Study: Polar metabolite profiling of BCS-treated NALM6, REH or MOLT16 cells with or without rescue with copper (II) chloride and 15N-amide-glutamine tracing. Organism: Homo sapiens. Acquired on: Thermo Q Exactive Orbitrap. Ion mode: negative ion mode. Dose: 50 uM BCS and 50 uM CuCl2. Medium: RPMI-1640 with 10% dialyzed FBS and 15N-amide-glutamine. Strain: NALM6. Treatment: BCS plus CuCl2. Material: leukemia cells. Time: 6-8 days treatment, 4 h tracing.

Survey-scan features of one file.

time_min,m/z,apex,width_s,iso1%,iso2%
4.41,155.994,1.2e7,22,-,-
4.44,153.993,5.3e6,4,-,-
4.46,257.870,7.4e6,11,12,-
4.46,258.089,6.3e6,6,-,-
4.46,197.978,3.8e6,23,-,-
4.48,228.952,9.3e6,16,-,-
4.51,106.997,5.5e6,9,-,-
4.51,197.482,5.3e6,19,-,-
4.53,129.021,3.6e6,16,-,-
4.58,259.981,3.3e8,7,-,-
4.58,426.937,4.3e7,9,15,11
4.60,261.213,3.6e6,9,-,-
4.61,122.993,5.9e7,9,-,-
4.61,258.000,7.7e6,9,-,-
4.62,258.089,7.7e6,9,-,-
4.62,258.004,4.6e6,16,-,-
4.62,364.991,3.3e6,6,-,-
4.65,175.011,6.2e6,52,-,-
4.65,794.937,6.0e6,12,-,-
4.65,189.993,5.0e6,31,-,-
4.65,232.986,3.5e6,4,-,-
4.65,307.004,3.5e6,10,-,-
4.70,140.983,2.1e7,47,-,-
4.70,124.996,1.3e7,61,-,-
4.70,275.973,7.0e6,17,-,-
4.70,164.990,4.9e6,84,-,-
4.72,261.215,3.3e6,7,-,-
4.73,213.993,2.5e7,54,-,-
4.73,258.978,1.1e7,11,-,-
4.73,121.001,3.6e6,49,-,-
4.73,364.991,3.6e6,3,-,-
4.75,394.944,1.2e7,20,-,-
4.78,257.869,6.5e6,5,-,-
4.80,153.994,1.1e7,12,-,-
4.80,177.980,4.2e6,52,-,-
4.80,173.008,3.3e6,17,-,-
4.82,394.987,8.6e6,6,-,-
4.82,259.970,3.8e6,10,-,-
4.82,174.985,2.4e7,36,19,-
4.82,258.094,9.7e6,15,-,-
4.82,197.978,5.5e6,13,-,-
4.82,123.996,4.7e6,48,-,-
4.82,94.996,4.0e6,6,-,-
4.82,234.970,3.8e6,25,-,-
4.82,175.983,3.5e6,6,-,-
4.84,226.009,6.0e6,15,-,-
4.85,110.993,6.1e7,17,-,-
4.85,257.959,5.7e6,20,-,-
4.85,232.994,4.1e6,6,-,-
4.85,201.022,4.0e6,36,-,-
4.85,214.996,3.6e6,26,-,-
4.85,138.982,3.5e6,13,-,-
4.87,350.976,2.0e8,31,-,-
4.87,394.965,2.0e9,7,17,9
4.87,306.986,6.7e8,7,12,9
4.87,790.938,3.8e8,6,33,22
4.87,276.988,3.1e7,7,-,-
4.87,155.994,2.1e7,22,-,-
4.87,87.885,1.8e7,6,-,-
4.87,352.971,1.7e7,11,-,-
4.87,151.982,9.2e6,25,-,-
4.87,124.000,8.9e6,25,-,-
4.87,212.985,8.4e6,25,-,-
4.87,229.959,7.3e6,13,-,-
4.87,301.011,7.0e6,25,16,-
4.87,171.016,7.0e6,47,-,-
4.87,87.884,5.9e6,6,-,-
4.87,394.758,5.3e6,21,-,-
4.87,256.974,5.2e6,22,-,-
4.87,277.996,5.0e6,7,-,-
4.87,98.743,4.8e6,28,-,-
4.87,87.996,4.6e6,6,-,-
4.87,395.178,4.6e6,15,-,-
4.87,321.985,3.7e6,6,-,-
4.87,174.003,3.7e6,35,-,-
4.87,124.988,3.6e6,33,-,-
4.87,278.984,3.6e6,7,-,-
4.87,164.019,3.3e6,47,-,-
4.89,259.978,3.6e8,6,-,-
4.89,303.975,5.7e7,17,14,-
4.89,261.981,2.5e7,29,-,-
4.90,230.982,9.7e6,17,-,-
4.90,225.998,3.8e6,6,-,-
4.90,205.975,3.7e6,36,-,-
4.90,207.983,3.2e6,23,-,-
4.94,352.971,1.6e7,4,-,-
4.94,106.997,5.2e6,16,-,-
4.97,153.994,1.2e7,9,-,-
4.99,258.089,7.1e6,4,-,-
4.99,87.885,9.3e6,4,-,-
4.99,257.870,8.7e6,6,-,-
5.04,259.970,4.6e6,15,-,-
5.04,395.170,4.1e6,12,-,-
5.07,258.978,2.0e7,4,-,-
5.07,214.988,5.0e6,65,-,-
5.09,426.938,1.1e7,3,-,-
5.09,364.992,3.7e6,5,-,-
5.09,274.001,3.2e6,10,-,-
5.09,153.994,1.1e7,4,-,-
5.09,106.997,6.2e6,7,-,-
5.09,112.988,4.0e6,64,-,-
5.11,140.983,2.4e7,10,-,-
5.11,203.996,9.0e6,96,-,-
5.14,259.984,3.6e8,16,-,-
5.16,257.996,2.3e7,16,-,-
5.16,228.979,7.8e6,20,-,-
5.16,138.993,3.5e6,9,-,-
5.19,174.985,2.5e7,42,14,-
5.19,153.994,1.2e7,9,-,-
5.19,178.993,4.3e6,7,-,-
5.19,123.988,3.5e6,41,-,-
5.21,394.992,1.4e7,11,-,-
5.21,394.944,1.2e7,11,-,-
5.21,395.000,6.3e6,17,-,-
5.21,138.987,5.0e8,102,7,-
5.21,122.993,6.4e7,36,-,-
5.21,200.019,3.2e7,96,-,-
5.21,217.987,1.4e7,41,14,-
5.21,87.885,1.3e7,6,-,-
5.21,258.094,1.2e7,16,-,-
5.21,168.985,1.1e7,41,-,-
5.21,258.000,1.1e7,21,-,-
5.21,107.992,8.2e6,48,-,-
5.21,308.991,7.9e6,15,-,-
5.21,201.003,5.4e6,64,-,-
5.21,134.009,3.9e6,16,-,-
5.24,110.993,6.5e7,42,8,-
5.24,138.021,3.6e7,48,-,-
5.24,232.974,3.4e7,16,-,-
5.24,199.011,2.2e7,96,-,-
5.24,198.991,1.7e7,86,-,-
5.24,244.974,1.1e7,16,-,-
5.24,162.003,8.5e6,42,-,-
5.24,154.964,6.5e6,15,-,-
5.24,98.743,5.2e6,38,-,-
5.24,198.003,4.5e6,7,-,-
5.24,395.179,4.4e6,16,-,-
5.24,228.997,3.9e6,6,-,-
5.24,87.996,3.6e6,7,-,-
5.24,277.944,3.4e6,6,-,-
5.26,260.993,2.7e7,9,17,-
5.26,394.965,2.3e9,12,16,8
5.26,306.986,6.1e8,15,12,8
5.26,790.938,5.5e8,12,35,23
5.26,153.998,5.1e8,41,7,5
5.26,276.988,3.8e7,8,-,-
5.26,124.000,1.3e7,15,-,-
5.26,277.996,7.6e6,4,-,-
5.26,185.970,6.7e6,41,-,-
5.26,394.758,5.9e6,11,-,-
5.26,321.985,5.2e6,3,-,-
5.26,154.997,3.8e6,7,-,-
5.26,395.167,3.5e6,3,-,-
5.28,260.988,3.6e7,16,-,-
5.28,233.982,2.5e7,16,-,-
5.28,245.982,1.5e7,16,-,-
5.28,305.970,5.7e6,22,-,-
5.28,94.996,5.3e6,20,-,-
5.33,87.884,9.1e6,9,-,-
5.36,153.994,1.2e7,6,-,-
5.38,398.956,3.2e6,8,-,-
5.38,258.092,9.4e6,7,-,-
5.38,426.937,6.8e6,6,-,-
5.38,197.978,5.1e6,42,-,-
5.38,395.173,4.9e6,7,-,-
5.38,394.931,4.2e6,6,-,-
5.40,231.983,3.0e7,26,13,-
5.40,394.753,4.6e6,7,-,-
5.41,122.993,6.9e7,34,-,-
5.41,275.980,6.7e7,26,-,-
5.41,231.990,3.2e7,25,-,-
5.41,227.006,2.3e7,26,-,-
5.41,258.978,1.4e7,5,-,-
5.41,193.009,1.3e7,96,-,-
5.41,189.993,5.2e6,23,-,-
5.41,261.996,4.9e6,7,-,-
5.41,306.967,4.4e6,10,-,-
5.41,174.003,4.3e6,39,-,-
5.41,177.980,4.1e6,39,-,-
5.41,121.001,3.7e6,39,-,-
5.41,395.168,3.2e6,5,-,-
5.43,273.977,6.8e7,25,-,-
5.43,226.009,6.1e6,29,-,-
5.43,256.974,6.1e6,16,-,-
5.43,106.997,6.1e6,25,-,-
5.45,196.980,4.6e7,42,-,-
5.45,139.987,4.2e6,96,-,-
5.48,201.022,3.7e6,31,-,-
5.48,206.991,3.4e6,22,-,-
5.50,321.985,3.8e6,6,-,-
5.50,398.967,3.6e6,12,-,-
5.50,257.993,1.8e7,25,-,-
5.50,426.938,7.0e6,6,-,-
5.50,395.179,3.9e6,7,-,-
5.50,228.997,3.3e6,6,-,-
5.50,262.983,3.2e6,9,-,-
5.52,277.975,7.7e6,26,-,-
5.52,395.000,5.1e6,6,-,-
5.53,257.871,1.1e7,19,-,-
5.53,204.980,1.0e7,92,-,-
